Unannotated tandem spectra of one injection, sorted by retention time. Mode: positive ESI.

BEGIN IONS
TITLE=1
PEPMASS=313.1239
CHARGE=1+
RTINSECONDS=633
83.0706 52
175.0121 21
183.0588 5
205.0019 13
227.0443 4
231.1524 5
239.2132 5
253.1350 6
256.9995 100
267.3150 10
277.0870 3
283.1978 3
295.1595 24
END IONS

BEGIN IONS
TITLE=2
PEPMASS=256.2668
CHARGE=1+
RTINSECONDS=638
81.1173 13
98.0682 11
147.1273 8
155.1195 15
167.0161 13
171.2084 8
172.1173 10
184.1421 10
193.1855 11
196.1172 9
197.1645 17
200.0455 19
210.8017 10
212.2683 5
213.1049 37
214.2076 47
220.1865 29
221.2183 37
223.2057 18
224.1349 100
228.1460 30
229.1227 24
238.2491 97
239.1712 84
END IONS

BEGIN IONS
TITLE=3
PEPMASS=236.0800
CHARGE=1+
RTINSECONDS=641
106.1164 21
124.0878 39
131.0931 20
151.0784 22
158.0033 55
162.0366 23
193.0224 39
194.0259 69
213.8519 29
219.0501 100
END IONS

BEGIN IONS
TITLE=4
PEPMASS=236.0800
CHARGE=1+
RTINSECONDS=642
121.1079 7
159.0242 3
191.1080 6
193.0375 6
194.0466 5
195.0043 99
219.0843 100
220.0133 8
END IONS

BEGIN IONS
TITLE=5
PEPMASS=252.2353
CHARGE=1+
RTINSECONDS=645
109.1298 5
111.1238 7
123.1242 8
124.0329 13
136.8619 12
140.1252 5
142.1598 8
147.0628 9
152.0777 19
159.1867 3
166.1765 23
170.1949 16
175.1659 52
176.9786 16
177.8486 22
182.1389 5
193.2411 6
197.1624 6
206.0536 6
208.0915 13
210.9148 26
217.0798 38
224.1815 8
225.1280 9
234.1855 85
235.1769 41
243.1999 100
END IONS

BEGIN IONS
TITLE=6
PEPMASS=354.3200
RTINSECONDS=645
103.0764 100
119.0714 5
163.1341 4
285.0124 20
330.9229 4
END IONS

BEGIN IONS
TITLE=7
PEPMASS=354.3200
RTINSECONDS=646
103.0447 100
175.1520 28
267.0084 16
294.1022 5
313.1809 3
318.3752 8
325.2982 3
336.2601 22
337.2336 38
338.0926 3
END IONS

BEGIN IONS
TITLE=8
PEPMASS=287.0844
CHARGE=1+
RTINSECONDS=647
97.0061 4
98.9852 5
125.0011 6
160.9779 8
162.9752 4
177.0694 100
222.9713 4
224.9682 8
226.2550 3
244.2660 33
245.2695 11
268.2662 4
269.1929 10
287.0842 47
END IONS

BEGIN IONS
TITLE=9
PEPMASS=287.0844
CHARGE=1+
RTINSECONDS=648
105.0363 6
113.0964 3
124.9972 5
175.0284 5
177.0790 55
185.1313 3
187.1318 4
203.1785 8
213.1126 7
215.2020 6
221.2652 3
223.0387 7
224.9833 14
226.9860 24
229.1964 8
231.2611 8
241.1902 15
243.1443 9
244.2101 58
245.2636 48
246.1175 4
255.2119 28
257.1862 4
259.2690 20
268.3254 27
269.1291 100
270.2214 10
273.0974 6
277.7820 4
278.8292 5
END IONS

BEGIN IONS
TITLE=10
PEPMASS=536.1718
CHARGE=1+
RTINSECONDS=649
149.0463 66
167.0572 29
217.8908 3
221.0863 8
223.0651 8
225.0454 5
239.0979 7
281.0538 46
299.0646 100
341.0226 4
344.9795 28
355.0794 4
359.0322 18
377.2607 3
415.0407 19
END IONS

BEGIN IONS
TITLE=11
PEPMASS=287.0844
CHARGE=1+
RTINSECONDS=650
161.0908 9
163.0714 3
177.1108 50
185.0900 6
213.0844 7
215.1654 3
217.1300 5
225.0171 12
227.1806 19
229.0844 6
231.2239 7
241.2135 5
243.1396 8
244.2511 47
245.1966 38
251.1947 5
255.1418 19
259.2340 9
268.2402 14
269.1424 100
270.0869 4
277.9705 5
END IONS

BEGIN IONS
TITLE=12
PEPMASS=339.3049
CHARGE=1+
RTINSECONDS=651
153.1703 7
179.0497 3
211.0349 4
221.1508 3
249.0774 4
254.3166 5
267.2383 11
279.2253 8
281.2118 3
293.1707 9
294.2753 32
303.3143 5
307.1973 10
317.1091 4
321.2183 100
322.2315 16
END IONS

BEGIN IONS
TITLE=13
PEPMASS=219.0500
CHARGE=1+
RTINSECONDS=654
129.0343 3
133.0907 3
135.0439 10
140.9559 100
145.0449 6
147.0410 5
159.0117 5
163.2077 9
173.1951 4
177.1363 4
191.0465 7
201.0777 23
202.0544 4
END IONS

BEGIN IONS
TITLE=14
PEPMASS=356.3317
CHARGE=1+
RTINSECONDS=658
120.0285 5
131.1174 4
199.1280 7
215.1308 4
224.0402 7
233.0904 5
253.2349 6
255.1588 4
266.9428 14
267.9873 24
269.0018 14
275.1011 4
278.1732 3
286.0915 4
293.0598 5
296.1516 11
297.2399 6
298.2166 4
311.2543 100
312.0256 20
314.2671 7
321.3104 5
324.2475 5
326.0378 19
338.2977 52
339.2133 36
340.0633 7
341.3332 6
347.2879 12
END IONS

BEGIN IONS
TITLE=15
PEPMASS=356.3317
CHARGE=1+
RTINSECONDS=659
103.1395 7
208.2466 5
228.2702 5
229.2264 5
256.2623 4
261.1443 3
266.9948 11
268.0890 10
269.2276 13
281.0154 3
286.0840 4
293.2248 13
295.0585 5
296.0725 6
299.1735 4
311.2734 100
312.0706 4
315.1206 7
324.2256 9
326.2758 13
329.6925 5
338.1605 48
339.1752 36
340.1080 16
341.1814 5
350.9567 6
END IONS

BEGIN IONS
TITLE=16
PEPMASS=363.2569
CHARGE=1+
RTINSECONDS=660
95.0886 6
99.0986 67
148.9610 29
195.1087 27
205.1519 5
209.1128 5
218.0598 6
219.0451 4
233.0518 4
234.2162 10
235.1233 8
247.0752 100
250.0629 7
257.1459 4
257.9548 4
263.2036 5
265.2287 26
280.2191 9
281.0146 8
287.2602 12
289.1878 7
292.3506 8
295.2447 7
303.1026 19
304.0966 12
307.1133 9
316.1814 9
317.2924 8
318.2775 5
319.0041 11
327.3740 13
329.2780 7
334.2838 4
345.3069 54
346.1951 19
350.2804 7
END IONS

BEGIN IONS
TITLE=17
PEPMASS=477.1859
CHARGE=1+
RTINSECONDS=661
260.9950 14
289.0266 6
337.0269 31
393.0904 100
421.1217 21
449.1530 14
477.1846 19
END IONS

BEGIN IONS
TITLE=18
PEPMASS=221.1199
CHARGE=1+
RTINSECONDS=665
133.1791 4
135.1792 4
143.1115 5
151.1854 7
165.1798 11
179.2213 10
203.2186 100
217.1212 3
218.0709 4
END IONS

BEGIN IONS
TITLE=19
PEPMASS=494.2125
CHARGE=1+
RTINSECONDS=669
431.2959 7
434.3024 4
448.1539 4
449.2712 6
452.1944 18
476.9663 100
478.1141 13
484.9172 6
486.0039 8
END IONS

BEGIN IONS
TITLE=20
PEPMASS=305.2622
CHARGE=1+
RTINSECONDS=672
85.0900 5
89.0480 12
151.0634 100
161.0386 5
179.0946 25
241.2136 5
245.1741 10
259.2932 11
269.1873 4
273.1557 5
287.2369 72
288.2269 15
END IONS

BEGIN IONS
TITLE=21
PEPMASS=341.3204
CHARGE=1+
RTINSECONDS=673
196.1098 6
199.0963 3
235.1919 7
239.1855 5
251.2496 9
265.3117 7
278.3011 100
281.1436 4
293.3098 11
296.2826 19
307.2245 4
309.2104 7
322.7606 6
323.3892 46
324.3486 14
END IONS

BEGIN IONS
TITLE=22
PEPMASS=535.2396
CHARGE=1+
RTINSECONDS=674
233.1564 7
240.1275 6
254.2678 6
255.3074 8
281.0639 35
281.8541 7
299.1945 8
311.2010 10
345.1709 5
364.2683 9
413.1603 12
428.0600 4
431.0536 5
436.4998 8
440.2818 10
449.2993 5
450.2160 25
450.9625 5
452.4000 5
463.5688 14
467.2506 8
471.2244 4
473.6541 7
491.1798 11
500.2498 11
503.1794 36
506.8418 15
508.3090 7
517.4058 22
518.1752 23
519.2473 100
525.8888 11
526.5081 7
527.2540 12
528.1068 27
529.3848 15
END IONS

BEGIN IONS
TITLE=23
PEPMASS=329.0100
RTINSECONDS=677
98.9852 100
174.9938 26
176.9910 12
187.1136 16
195.0387 3
252.9987 3
268.2657 14
269.1917 4
END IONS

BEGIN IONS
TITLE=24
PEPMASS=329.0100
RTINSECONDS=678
174.9833 6
177.0110 5
187.0753 18
250.9455 49
252.1931 4
252.9821 100
268.2327 23
269.2055 14
282.8792 3
284.2546 3
297.3032 3
311.3093 25
END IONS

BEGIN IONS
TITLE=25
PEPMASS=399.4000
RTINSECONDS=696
199.0222 13
200.2020 17
255.2964 7
299.1105 100
339.1437 5
381.2144 5
END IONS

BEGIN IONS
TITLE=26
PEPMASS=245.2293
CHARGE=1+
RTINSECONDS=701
61.9495 3
95.0124 14
105.0345 6
107.0040 6
109.0531 8
119.0650 8
121.1574 24
123.1035 6
133.0704 28
135.1053 17
145.0267 8
147.1443 50
149.1044 26
161.1110 74
163.1583 54
169.1956 6
171.1409 15
175.1914 100
184.0682 8
185.2057 14
186.0918 6
187.1445 5
189.1392 39
203.0320 11
207.1053 7
213.1193 55
217.1577 35
227.2072 39
228.0996 9
231.0960 9
END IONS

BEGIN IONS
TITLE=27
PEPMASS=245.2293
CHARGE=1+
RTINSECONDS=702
81.0960 12
91.1047 4
107.0141 4
109.1279 8
119.0485 19
123.1575 32
131.0833 7
135.0505 30
137.1623 5
139.1312 8
139.9483 4
147.1014 50
149.0762 59
161.1117 89
163.1931 35
175.1487 100
176.1361 5
186.1915 4
187.1410 5
189.1291 75
191.1657 4
201.1570 8
203.1891 26
213.0962 90
217.2066 42
227.2025 45
228.1813 15
243.2136 6
END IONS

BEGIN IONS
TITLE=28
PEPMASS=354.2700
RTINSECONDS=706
103.0680 100
175.1447 47
264.3089 4
267.0278 23
282.2758 4
291.1026 5
295.2163 4
309.2586 15
325.9834 4
336.2999 16
337.3008 52
339.3510 3
END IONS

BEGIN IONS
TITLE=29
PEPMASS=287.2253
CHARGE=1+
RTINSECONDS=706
97.0060 4
98.9854 6
125.0011 6
160.9780 8
162.9752 4
177.0693 100
222.9712 4
224.9677 8
244.2654 7
245.2693 14
269.1926 12
END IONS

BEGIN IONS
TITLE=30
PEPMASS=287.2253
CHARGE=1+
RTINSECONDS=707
121.1506 3
159.0742 5
163.0754 4
171.0919 4
175.0743 4
176.9766 60
178.1527 3
185.0951 10
187.0935 12
203.1286 6
213.1329 16
217.2282 13
222.9449 3
225.0126 5
226.1020 3
227.1424 20
228.0653 4
231.0082 8
237.1758 3
241.2193 5
243.1625 4
244.2411 3
245.1870 38
246.0422 5
251.0031 3
255.1977 49
257.1695 4
259.2569 6
269.1608 100
270.1162 6
272.3122 5
273.2806 5
END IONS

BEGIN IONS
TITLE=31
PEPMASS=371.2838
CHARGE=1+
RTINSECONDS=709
116.9692 18
129.0560 4
163.1490 3
181.1608 3
195.0381 100
227.1662 16
245.1774 25
268.2661 6
268.9533 6
281.2135 9
285.0131 5
299.2248 13
310.9997 6
329.0103 4
371.2823 8
END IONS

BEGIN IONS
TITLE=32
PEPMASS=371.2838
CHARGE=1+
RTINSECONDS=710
111.0757 4
129.0202 9
147.0883 8
195.1446 4
227.2281 9
228.2042 3
241.1911 4
259.1223 28
268.1698 22
271.2085 3
281.2055 3
297.0982 3
299.2000 100
311.0887 6
315.1530 3
328.9859 22
353.2541 53
354.3517 13
355.1246 59
356.0921 4
362.2292 4
371.2885 4
END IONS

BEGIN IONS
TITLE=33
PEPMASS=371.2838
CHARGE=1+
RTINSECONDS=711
129.0677 11
147.0017 11
177.1386 4
195.0948 9
199.1798 3
227.1486 10
241.2446 10
259.2051 42
268.2788 16
281.3058 6
296.0933 3
299.2747 100
311.0924 5
328.9969 26
330.0431 4
353.2540 71
355.1694 68
356.1757 3
END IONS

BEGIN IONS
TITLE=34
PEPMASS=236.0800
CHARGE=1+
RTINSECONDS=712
98.8665 20
120.9498 23
124.0883 52
126.1306 22
154.0832 25
158.0043 43
167.9778 22
193.0214 61
194.0253 100
219.0499 67
END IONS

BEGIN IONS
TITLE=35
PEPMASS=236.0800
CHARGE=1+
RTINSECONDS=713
176.0890 3
179.0936 3
195.0514 55
201.2507 5
218.2247 25
219.0949 100
END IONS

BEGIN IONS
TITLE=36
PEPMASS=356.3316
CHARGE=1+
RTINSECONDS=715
122.0077 4
151.0860 5
159.1458 4
164.9035 6
175.0057 5
193.1075 8
215.1737 6
227.1441 11
230.1103 5
233.1868 9
236.0144 4
256.1213 13
265.1900 10
268.0694 29
269.0419 17
279.2568 4
286.1610 6
293.2228 8
294.2473 6
296.1735 31
301.1503 6
303.2082 4
305.2438 7
311.1901 34
312.0648 20
314.2975 19
315.0400 5
318.3484 7
324.0906 9
325.1790 4
326.1441 50
326.9814 5
328.2917 6
338.2455 100
339.1449 62
339.9171 8
END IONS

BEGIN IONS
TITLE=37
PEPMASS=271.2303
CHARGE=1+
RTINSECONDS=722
169.2117 3
171.0189 4
187.0738 3
193.1552 3
197.0743 4
199.1774 4
211.1589 10
215.1769 9
225.1876 5
229.1886 7
235.1706 5
236.2517 8
239.1424 100
239.9344 6
243.2567 7
253.1744 41
254.2788 14
257.2534 5
END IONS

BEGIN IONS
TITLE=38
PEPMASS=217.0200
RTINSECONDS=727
111.1293 55
133.1535 22
137.1192 26
146.9785 16
147.9263 12
151.1893 8
155.1387 56
157.1836 61
158.2073 7
161.1691 20
165.2103 10
173.1031 69
175.1820 26
176.0122 34
185.1927 18
199.1788 100
200.0491 5
END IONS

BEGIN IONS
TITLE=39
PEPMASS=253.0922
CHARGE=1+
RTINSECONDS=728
99.0417 5
113.0738 3
149.1924 5
151.1755 8
175.0906 11
177.1679 15
183.1885 4
193.1111 19
195.0827 10
197.2294 15
207.1877 15
211.1048 29
217.2125 22
221.2492 11
225.2016 4
235.2299 100
236.0880 8
END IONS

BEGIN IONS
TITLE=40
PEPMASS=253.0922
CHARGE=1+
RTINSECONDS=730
111.1358 3
137.1399 7
139.1402 4
149.0779 3
169.0984 4
170.9866 3
175.1246 7
177.0849 17
179.2124 7
193.0831 18
195.0787 11
197.1714 11
207.1992 11
211.1376 29
217.2353 25
221.2505 7
225.2206 8
235.1617 100
236.2440 5
END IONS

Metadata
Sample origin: Mus musculus
MS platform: LTQ Orbitrap Velos
Preparation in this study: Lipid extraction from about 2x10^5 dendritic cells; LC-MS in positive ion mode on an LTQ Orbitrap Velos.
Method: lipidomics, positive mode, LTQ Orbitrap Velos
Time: 4 h
Material: dendritic cells
Treatment: West Nile virus wild type (WNV-NY)
Dataset: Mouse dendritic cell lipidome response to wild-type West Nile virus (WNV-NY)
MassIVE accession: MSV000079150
